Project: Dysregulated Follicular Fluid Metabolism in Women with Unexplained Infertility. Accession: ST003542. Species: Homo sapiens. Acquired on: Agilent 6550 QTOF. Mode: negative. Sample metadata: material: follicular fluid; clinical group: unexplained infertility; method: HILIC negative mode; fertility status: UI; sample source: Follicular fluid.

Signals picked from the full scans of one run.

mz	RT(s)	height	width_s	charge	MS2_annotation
156.8954	83	3.1e3	136	-
163.8444	83	2.1e3	41	-
338.1174	84	5.9e3	11	1
161.8474	84	2.2e3	41	-
159.8595	84	1.9e3	46	-
160.0607	84	1.5e3	14	-
293.0990	84	1.1e3	9	-
167.0212	89	8.5e5	12	1
357.0312	89	5.4e4	10	1
335.0495	89	4.9e4	10	1	C10H7N8O6-
219.8452	89	2.1e4	29	1
224.9791	89	1.4e4	13	-
257.8189	89	1.3e4	17	-
255.8217	89	1.2e4	30	1
276.9209	89	5.4e3	15	-
226.9754	89	4.4e3	13	-
405.1187	89	4.0e3	11	1
259.8157	89	4.0e3	29	-
286.9506	89	3.9e3	13	-
427.1016	89	3.6e3	12	1
414.9888	89	3.5e3	10	-
408.9725	89	3.4e3	11	-
278.9177	89	3.2e3	15	-
547.0416	89	2.9e3	8	-
223.8406	89	2.8e3	32	-
296.9798	89	2.2e3	9	-
246.9616	89	2.0e3	15	-
282.9382	89	1.8e3	12	-
292.8934	89	1.7e3	13	-
373.0052	89	1.6e3	10	-
260.9423	89	1.4e3	16	-
235.0068	89	1.4e3	11	-
294.8895	89	1.4e3	13	-
240.9457	89	1.3e3	12	-
419.0023	89	1.2e3	9	-
183.0150	92	2.0e3	14	-
177.8443	92	1.8e3	46	-
217.8531	92	1.2e3	34	-
127.8694	93	1.6e3	30	-
286.9789	93	1.3e3	14	-
186.0548	94	2.1e3	24	-
142.0657	95	9.4e3	21	1
125.8726	95	2.2e3	46	-
286.0596	99	5.1e3	9	-
166.0164	99	3.3e3	10	-
344.0169	99	1.7e3	11	-
146.0455	104	1.1e5	9	1
128.0346	104	1.9e4	9	-
102.0554	104	1.7e4	9	-
204.0025	104	1.3e4	9	-
219.9689	104	1.0e4	10	-
225.9859	104	8.4e3	10	-
205.9989	104	3.9e3	10	-
221.9661	104	2.9e3	11	-
337.0605	104	2.7e3	12	-
266.0011	104	2.0e3	8	-
277.9271	104	1.4e3	8	-
482.1009	107	5.8e3	9	-
504.0831	107	1.5e3	9	-
143.8652	109	1.1e3	52	-
218.1030	110	5.8e3	9	1
146.8660	115	7.6e3	130	-
171.0240	116	1.6e3	14	-
611.1441	117	1.2e3	83	-
227.9042	120	1.4e4	11	1
103.0396	120	8.8e3	11	1
160.9964	120	3.4e3	10	-
215.0716	120	3.1e3	10	-
141.8684	120	1.6e3	70	-
231.8961	120	1.5e3	7	-
222.9710	120	1.4e3	20	-
212.9407	120	1.3e3	18	-
162.9965	120	1.2e3	16	-
378.1512	121	4.1e3	9	1
481.0197	132	1.5e3	121	-
308.0980	133	2.1e3	11	-
247.0402	133	1.1e3	109	-
163.8423	136	1.4e3	132	-
133.0115	139	2.9e3	116	-
144.8691	140	7.9e3	131	-
336.0656	140	1.1e3	127	-
168.9482	144	1.3e3	78	-
169.8334	145	1.2e3	128	-
178.9769	148	2.0e3	135	-
156.9252	149	1.2e3	95	-
128.8910	150	1.9e3	93	-
338.1176	150	1.1e3	11	-
300.0483	154	1.2e3	72	-
185.0566	158	1.9e3	10	-
185.0532	160	1.2e3	8	-
116.9280	160	1.1e3	69	-
174.8289	160	1.1e3	9	-
148.8628	161	2.9e3	112	-
130.8884	162	2.1e3	122	-
436.1554	162	1.1e3	24	-
259.8153	163	1.4e3	82	-
425.0773	165	1.3e3	12	-
168.9484	166	1.1e3	38	-
284.0670	168	2.2e3	229	1
199.8046	175	8.9e4	362	-
